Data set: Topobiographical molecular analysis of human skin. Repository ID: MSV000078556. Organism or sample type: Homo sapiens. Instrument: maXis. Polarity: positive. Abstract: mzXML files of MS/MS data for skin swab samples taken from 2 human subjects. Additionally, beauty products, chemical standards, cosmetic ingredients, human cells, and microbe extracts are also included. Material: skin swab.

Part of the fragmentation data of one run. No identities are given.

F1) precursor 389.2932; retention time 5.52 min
strong (>30%): 227.1274 245.1386 371.2416
medium (5-30%): 99.0462 127.1106 137.1040 143.1084 201.1472 213.1494 227.1689 228.1317 240.1414 253.1893 277.1408 358.7086 372.2485 373.2425 387.2186

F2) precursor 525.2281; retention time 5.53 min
strong (>30%): 109.0703 119.0858 125.0967 141.0665 155.1048 179.1035 197.1179 201.1241 255.1578 269.1564 315.1891 365.1576 420.1245 452.2918 469.3113 490.3582 506.3644 523.2955

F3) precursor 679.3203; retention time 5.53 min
strong (>30%): 337.1046 365.1350
medium (5-30%): 177.1088 338.1102 366.1401 367.1447 677.3936
weak (<5%): 145.1024 149.0589 335.1270 335.1816 339.1222 366.0738 383.1603 390.1208 504.7354 546.7072 600.4407

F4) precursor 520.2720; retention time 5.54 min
strong (>30%): 149.0587 293.1038
medium (5-30%): 105.0350 112.0913 137.0598 149.0977 163.0737 179.0988 184.0729 193.0893 267.1574 295.2268 337.1228 349.1932 367.1130 499.3169 503.1867 517.3162

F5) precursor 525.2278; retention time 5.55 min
strong (>30%): 107.0861 109.0994 114.0660 119.0801 122.0336 163.1095 213.7798 227.1989 231.1749 295.1859 455.3596 457.3898 471.3540 491.3070 491.9975 507.3518 509.3663 523.3188

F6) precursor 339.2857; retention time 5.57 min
strong (>30%): 337.1039
medium (5-30%): 337.2330
weak (<5%): 139.1086 271.1431 299.2612

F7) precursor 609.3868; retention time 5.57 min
strong (>30%): 100.0201 119.0888 155.0280 155.1047 184.1034 196.1449 223.1474 227.1389 337.0993 339.2545 365.1375 376.0693 405.2656 529.3173 575.3553 600.7864 606.3917 607.3740

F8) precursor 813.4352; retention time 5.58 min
strong (>30%): 121.1011 147.1160 155.0842 161.1042 163.1116 167.0828 170.1042 185.1381 208.1228 209.1299 245.1460 251.1798 588.2309 732.3473 809.4872 811.3083 811.3673 811.4898

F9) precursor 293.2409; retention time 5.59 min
strong (>30%): 91.0528 95.0510 107.0470 109.0661 147.1160 149.0889 171.1066 195.9221 203.2017 215.1743 220.1489 222.0972 223.1351 245.2269 273.0944 275.2049 277.2076 291.2263

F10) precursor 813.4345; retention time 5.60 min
strong (>30%): 117.0685 245.1397 251.1818 252.1763 311.2014 337.1021 393.1933 453.2296 513.2424 633.2834 753.3214
medium (5-30%): 97.1029 132.0827 223.1503 394.2308 425.2252 574.2729 693.2827

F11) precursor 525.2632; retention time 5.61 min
strong (>30%): 105.0700 107.0840 157.0796 181.9730 185.0920 209.1595 246.0432 277.2064 296.1086 325.2785 403.1748 417.0286 471.7173 473.3723 493.3120 509.3730 523.2417 523.3286

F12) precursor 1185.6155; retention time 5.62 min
strong (>30%): 129.0725 195.1191 205.0945 455.1968 645.3055 765.3483 766.3489 825.3635 826.3620 885.3838 945.4032 946.4189 1005.4282 1006.4291 1065.4576 1066.4508 1125.4823 1181.5388

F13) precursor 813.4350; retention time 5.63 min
strong (>30%): 91.0524 99.0462 117.0709 118.0777 145.1002 165.0981 173.1317 209.1423 249.0808 251.1768 292.9423 454.7642 531.2170 641.3554 723.5577 733.3542 753.3524 811.4977

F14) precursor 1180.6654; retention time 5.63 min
strong (>30%): 145.1032 181.1022 247.1559 251.1465 325.1939 443.2661 503.2727 563.2974 623.3182 645.3200 683.3435 765.3457 825.3648 885.3796 945.4008 1005.4282 1103.5115 1125.4592

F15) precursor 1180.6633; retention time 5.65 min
strong (>30%): 145.1003 211.1136 221.1353 231.1151 242.1234 253.1608 503.2824 563.3103 585.2769 645.3039 778.6525 825.3664 885.3698 886.4101 945.4091 1005.4294 1065.4373 1125.4712

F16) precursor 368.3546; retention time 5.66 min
strong (>30%): 366.1368
medium (5-30%): 106.0861 135.1184 145.0494 164.1136 191.1016 235.1670 244.1006 267.1525 277.1109 277.1771 307.2633 319.1226 333.2369 341.1959 351.2471 360.7108 365.1288

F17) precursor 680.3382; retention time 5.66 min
strong (>30%): 337.1050 365.1349
medium (5-30%): 338.1075 339.1254 366.1393 367.1393
weak (<5%): 213.1377 366.1916 591.7467 677.3780 678.4135

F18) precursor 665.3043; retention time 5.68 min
strong (>30%): 337.1044 351.1201 352.1280
medium (5-30%): 159.1169 211.1059 214.9936 338.1059 341.2658 351.2097 353.0774 365.1290 377.9958 453.6713 459.3465 479.2960 545.4944 601.9372 663.2989

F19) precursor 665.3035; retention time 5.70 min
strong (>30%): 337.1040 351.1208
medium (5-30%): 107.0860 123.9938 139.1179 163.1103 195.0353 239.1717 279.1533 323.2199 338.1066 352.1236 353.1272 406.2426 499.2586 558.5498 662.3793 663.4074

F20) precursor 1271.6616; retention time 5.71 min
strong (>30%): 166.0780 317.2132 851.3876 912.4141 971.4227 972.4495 1031.4396 1042.5055 1091.4535 1092.4713 1151.4767 1152.5006 1153.4999 1154.5415 1211.5072 1212.5175 1267.5658 1268.5758

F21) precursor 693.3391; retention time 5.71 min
strong (>30%): 351.1199 365.1362
medium (5-30%): 123.0437 149.0587 157.1018 185.1271 190.1326 215.0272 287.2027 352.1186 353.1346 366.1376 381.1092 419.2330 458.1707 503.3244 535.2892 691.3564

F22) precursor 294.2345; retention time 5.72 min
strong (>30%): 95.0857 112.0365 123.1209 127.0745 148.0942 149.0563 152.1206 178.0014 191.1345 192.1087 198.0511 199.1691 219.2113 219.2471 239.1994 249.1465 251.2378 276.2026

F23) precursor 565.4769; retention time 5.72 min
strong (>30%): 294.2045 295.2058
medium (5-30%): 272.2216 295.1571 563.3477
weak (<5%): 291.1945 337.1086 479.4124

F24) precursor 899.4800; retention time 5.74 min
strong (>30%): 91.0770 119.0844 130.0751 143.0864 157.1008 167.0879 195.1138 231.1354 266.1795 277.1946 316.1835 337.2141 338.2233 540.2779 599.2841 719.3060 818.3829 899.4933

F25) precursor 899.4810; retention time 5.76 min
strong (>30%): 95.0896 137.0923 167.0901 170.1128 171.1130 193.1021 209.1301 277.1940 296.3276 490.0762 539.2677 659.2976 661.6792 719.3214 819.3970 889.0334 896.4404 897.3571

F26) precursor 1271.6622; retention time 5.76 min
strong (>30%): 131.0856 234.1376 339.1863 451.2773 589.3335 672.3286 911.4018 971.4230 1031.4446 1032.4435 1091.4778 1092.4662 1151.4858 1152.4897 1211.4884 1212.5076 1213.5164 1267.5786

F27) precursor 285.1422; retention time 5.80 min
strong (>30%): 105.0335 163.0757
medium (5-30%): 106.0357 119.0518 164.0794 217.1972 235.2066 249.1534 251.2056
weak (<5%): 111.0790 152.0643 165.1646 177.1669 211.1095

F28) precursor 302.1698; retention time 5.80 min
strong (>30%): 163.0753
medium (5-30%): 105.0337 106.0371 164.0779

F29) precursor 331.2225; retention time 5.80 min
strong (>30%): 149.0595
medium (5-30%): 105.0326 106.0363 115.0426 200.0793 249.2220 251.0961 281.1167 289.1494
weak (<5%): 95.0838 123.0812 127.0387 164.0730 169.1927 176.9394 205.9630 242.9966 311.1779

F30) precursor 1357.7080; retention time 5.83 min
strong (>30%): 735.3750 937.4183 1117.4927 1237.5310 1238.5288 1297.5319 1298.5597
medium (5-30%): 556.3126 997.4406 1057.4684 1118.4900 1177.5032 1178.4968 1179.4823 1239.5216 1299.5415 1353.6218 1354.6213

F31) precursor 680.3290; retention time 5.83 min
strong (>30%): 337.1042 365.1355
medium (5-30%): 338.1086 366.1394 367.1393 677.4473

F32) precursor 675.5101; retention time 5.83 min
strong (>30%): 337.1059 365.1352 366.1403
medium (5-30%): 105.0406 159.1193 163.0813 210.1585 215.0898 337.2165 338.0999 398.7004 405.3283 463.2877 535.8508 639.4135 658.4473 673.3446 673.4408

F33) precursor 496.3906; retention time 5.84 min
strong (>30%): 104.1073 121.1063 125.0022 141.1113 149.0612 167.0711 184.0728 229.7924 261.1142 293.1227 343.2003
medium (5-30%): 123.1121 138.0273 203.0091 216.0414 259.1109 445.3628 464.3049

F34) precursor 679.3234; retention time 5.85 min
strong (>30%): 337.1045 365.1357
medium (5-30%): 157.0993 338.1061 339.1090 366.1380 367.1422 677.4100
weak (<5%): 229.1190 533.2626 612.4370

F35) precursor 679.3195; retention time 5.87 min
strong (>30%): 337.1042 365.1352
medium (5-30%): 273.1928 338.1092 366.1357 367.1432 463.1076
weak (<5%): 357.1360 365.1883 388.2101 497.7331 543.0493 548.2648

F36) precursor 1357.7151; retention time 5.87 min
strong (>30%): 223.1353 435.2557 495.2848 675.3560 937.4236 1057.4565 1118.4924 1177.4969 1177.5153 1237.5237 1238.5266 1297.5535 1298.5292 1299.5692 1353.6031 1354.6249
medium (5-30%): 193.1103 1300.5272

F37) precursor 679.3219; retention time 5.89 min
strong (>30%): 337.1044 365.1350
medium (5-30%): 338.1094 339.1053 366.1382 501.2477
weak (<5%): 167.0786 426.1766 499.2288

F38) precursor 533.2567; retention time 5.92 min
strong (>30%): 362.1277 503.1372
medium (5-30%): 105.0341 163.0751 363.1296 504.1416
weak (<5%): 364.1252

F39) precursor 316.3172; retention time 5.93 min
strong (>30%): 149.0601
medium (5-30%): 105.0336 106.0852 132.0827 150.0619 255.2282 282.2779 316.3213
weak (<5%): 106.0189 137.0969 172.1067 233.1833 264.9908 272.2375 296.0607 297.1942 299.2714 304.1371

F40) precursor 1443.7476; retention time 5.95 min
strong (>30%): 521.3086 1144.5409 1263.4862 1323.5730 1324.5566 1383.5771 1384.5708 1385.5972 1439.6674
medium (5-30%): 211.1396 234.1497 241.1653 259.1418 381.2068 419.2811 480.2799 642.3647 1203.5009

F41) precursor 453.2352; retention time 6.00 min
strong (>30%): 124.0847 133.0859 142.1134 146.1001 165.0973 166.0949 177.1101 210.1614 221.1443 238.1153 252.1780 282.1745 295.0764 325.1066 389.2155 437.3329 450.2475 451.3085

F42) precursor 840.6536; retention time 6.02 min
strong (>30%): 119.0454 121.0569 135.0792 155.1023 163.1109 233.1919 234.1935 271.0809 277.2085 355.1515 378.9821 391.1852 399.2565 480.2452 533.2032 538.7220 543.2677 824.5638

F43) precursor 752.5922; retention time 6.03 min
strong (>30%): 135.0784 138.0858 409.2538 735.4860 736.4805
medium (5-30%): 133.0626 133.0878 147.0775 178.1156 221.1354 225.0045 244.1540 304.6749 328.2113 333.2043 334.6866 563.2919 737.4863

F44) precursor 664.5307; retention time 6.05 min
strong (>30%): 105.0346 133.0855 187.1045 209.1567 227.1419 230.1059 233.1833 253.0185 288.2922 301.1627 319.2327 338.6776 362.1343 365.1341 366.1353 484.2838 522.2328 647.4359

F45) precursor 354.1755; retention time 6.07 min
strong (>30%): 105.0337 163.0752 293.1222
medium (5-30%): 153.0932 163.0227 165.1288 181.0409 227.1269 242.1048 294.1118 295.3326 299.1201 303.0702 309.2379 325.1029 344.0811 346.6749 352.1678

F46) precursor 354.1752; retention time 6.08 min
strong (>30%): 105.0326 163.0755
medium (5-30%): 106.0351 137.0992 163.0226 181.0292 187.0038 191.9848 194.9742 199.0456 200.0398 203.0968 242.9965 244.0759 263.0879 282.1208 294.1173 339.2814

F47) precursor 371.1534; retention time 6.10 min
strong (>30%): 105.0331 163.0748
medium (5-30%): 91.0543 106.0361 109.1035 164.0779 192.9972 207.1031 221.0112 235.0055 248.0064 253.0158 254.9926 295.0426 310.0974 313.0606 353.2693 369.1247

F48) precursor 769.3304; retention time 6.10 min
strong (>30%): 427.1066
medium (5-30%): 105.0323 163.0800 179.0012 197.0126 215.0235 243.0316 305.0686 317.6965 318.1680 365.1423 399.1130 411.2794 425.0779 427.2573 428.1138 429.1126 445.1162

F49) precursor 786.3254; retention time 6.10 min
strong (>30%): 444.0960 462.1062
medium (5-30%): 105.0318 111.0811 160.9907 163.0779 165.1288 178.9985 197.0112 289.1977 321.1753 340.0692 365.1353 445.0962 446.0971 448.0749 463.1147 496.9709

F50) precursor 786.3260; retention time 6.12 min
strong (>30%): 105.0332 444.0975 462.1091 463.1131
medium (5-30%): 119.0866 163.0746 179.0007 197.0113 245.1460 340.0686 403.2190 441.1227 445.0992 458.2859 464.1162 466.1038 485.1167 614.2476

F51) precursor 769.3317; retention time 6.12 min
strong (>30%): 427.1057 428.1085
medium (5-30%): 105.0331 160.9914 163.0741 172.0964 179.0020 197.0149 207.1116 215.0431 282.2112 343.1524 365.1342 421.2335 422.2409 429.1142 445.1176 601.8395

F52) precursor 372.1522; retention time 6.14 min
strong (>30%): 105.0334 163.0759 370.1136
medium (5-30%): 106.0381 149.1323 164.0804 167.0042 176.0132 191.0172 223.1176 235.0010 259.0659 261.0312 293.0346 295.0259 309.0977 310.0987 311.0634

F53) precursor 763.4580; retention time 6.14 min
strong (>30%): 421.2324
medium (5-30%): 146.9810 160.9870 215.0207 221.0938 319.0526 321.1455 365.1340 366.1350 417.0806 422.2342 435.0903 436.0897 437.0828 439.0805 759.2318 760.2325 761.2194

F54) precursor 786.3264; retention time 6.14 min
strong (>30%): 105.0334 163.0745 444.0957 462.1092
medium (5-30%): 160.9919 179.0027 197.0102 215.0196 301.0459 381.1046 385.6604 399.1088 443.0725 445.0989 446.0921 448.2471 463.1098 466.0966

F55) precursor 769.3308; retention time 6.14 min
strong (>30%): 427.1056 445.1172
medium (5-30%): 105.0326 160.9899 163.0773 179.0005 179.0993 197.0111 215.0223 230.1661 319.0497 365.1303 428.1101 429.1121 436.0386 446.1189 468.1470 767.4087

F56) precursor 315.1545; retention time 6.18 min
strong (>30%): 149.0590
medium (5-30%): 91.0486 105.0326 147.1160 150.0662 151.1072 176.1528 182.0831 213.1261 215.0198 240.1137 245.2262 250.0922 263.2558 277.0680 279.1634 291.1451 308.2075

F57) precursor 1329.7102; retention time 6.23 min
strong (>30%): 277.1871 299.1786 305.1923 311.1815 333.1861 399.1759 408.2650 587.3266 850.4332 909.4335 1089.4714 1149.5208 1209.5314 1210.5336 1211.5482 1269.5420 1270.5681 1327.6475

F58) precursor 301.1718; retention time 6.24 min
strong (>30%): 123.0393 123.0834 147.1136 149.1219 151.1145 153.1695 155.1121 182.1555 185.0515 213.0667 218.9088 245.0811 248.0683 261.0442 263.0171 263.0751 263.2396 272.1490

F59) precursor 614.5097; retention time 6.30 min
strong (>30%): 227.2002 337.1046 338.1092
medium (5-30%): 228.2071 339.1068 425.3051 595.3998 597.4216
weak (<5%): 221.2150 598.4104 612.4699

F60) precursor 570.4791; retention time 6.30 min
strong (>30%): 227.1986 553.3924
medium (5-30%): 135.0836 159.1242 177.1176 228.2022 229.2053 279.1646 337.1107 359.1903 383.2511 496.8065 536.3358 554.3961 567.2129 567.2997 568.2581 568.4479

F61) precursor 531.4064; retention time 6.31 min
strong (>30%): 124.9676 133.1198 146.0928 163.0810 245.1348 259.1906 278.2006 296.2008 305.2058 343.2470 387.2307 481.3448 483.3475 497.3441 511.9471 513.3406 514.3556 529.3310

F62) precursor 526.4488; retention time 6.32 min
strong (>30%): 227.2016
medium (5-30%): 121.0996 127.1103 151.1119 191.1509 228.2016 263.0685 272.2308 289.1940 301.1304 305.0495 349.7019 373.6593 455.2474 493.3472 509.3640 510.3724 511.3683

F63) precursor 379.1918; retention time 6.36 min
strong (>30%): 110.0672 123.9054 141.0901 165.0906 195.1231 209.1510 250.0829 263.0914 279.0938 281.1835 307.2485 339.1059 341.9934 348.1833 357.0800 377.2733

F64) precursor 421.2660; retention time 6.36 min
strong (>30%): 341.2650
medium (5-30%): 105.0264 139.9776 144.1028 169.1256 263.2388 269.9986 270.1423 294.1858 311.8588 321.2894 339.3147 342.2697 396.0017 405.3298 419.2202
weak (<5%): 419.2783

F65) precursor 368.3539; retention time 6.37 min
strong (>30%): 106.0858 307.2658 366.1394
medium (5-30%): 88.0777 94.0764 105.0711 107.0872 108.0903 123.1142 152.0299 201.0422 244.1042 251.1717 263.2331 264.1015 276.1948 308.2633 350.2971

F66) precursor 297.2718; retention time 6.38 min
strong (>30%): 183.1383 251.2373
medium (5-30%): 107.0593 109.1055 121.1019 139.0781 139.1097 141.1284 169.1589 177.1616 184.1376 193.1629 233.2249 252.2380 253.2430 254.2469 279.2318 280.2357

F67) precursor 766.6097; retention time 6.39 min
strong (>30%): 104.0506 105.0670 117.0709 121.0647 135.1184 141.0687 175.1009 200.1186 221.1471 248.2203 279.1566 427.2407 483.8987 548.1022 569.2860 625.4290 721.4681 739.0688

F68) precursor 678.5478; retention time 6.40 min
strong (>30%): 337.1029 365.1363
medium (5-30%): 338.1116 366.1406
weak (<5%): 133.0851 663.4476

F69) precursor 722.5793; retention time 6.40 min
strong (>30%): 365.1354 379.1534 380.1561 381.1053 705.4755
medium (5-30%): 89.0638 120.0540 135.0814 177.1108 184.0737 247.1976 257.2388 273.2225 366.1512 423.2392 506.2593 601.5759 706.4852

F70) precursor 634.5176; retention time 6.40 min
strong (>30%): 337.1039 338.1016 617.4268
medium (5-30%): 117.0687 125.0954 132.0896 177.1108 194.0703 221.1427 227.1298 239.1349 323.1771 338.2166 340.2379 492.2970 618.4269 631.3298 631.4063

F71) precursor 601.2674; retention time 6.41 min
strong (>30%): 365.1360
medium (5-30%): 105.0345 133.0816 141.1727 163.0745 177.1115 200.0400 221.1413 233.0804 297.1977 343.1119 366.1363 399.7174 428.8163 576.4432 594.4437 596.3843 599.3601

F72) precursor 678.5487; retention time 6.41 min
strong (>30%): 337.1035 365.1368
medium (5-30%): 133.0849 338.1076 366.1371 367.1425 380.1499 661.4534 663.4605
weak (<5%): 243.1206 353.2024 371.2176 597.3196 662.4586

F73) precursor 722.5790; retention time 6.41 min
strong (>30%): 379.1518
medium (5-30%): 121.0674 131.0679 164.1241 221.1347 247.2015 271.1464 287.1726 306.8443 337.1052 365.1384 381.1137 477.2002 587.7105 624.7234 650.2733 705.4729 706.4748

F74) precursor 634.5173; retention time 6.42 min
strong (>30%): 337.1058 617.4247 618.4252
medium (5-30%): 121.0657 121.0998 123.1122 135.0792 200.1525 272.1589 297.1497 309.1927 335.2569 338.1060 353.2619 356.1151 375.1908 425.3526 491.2633
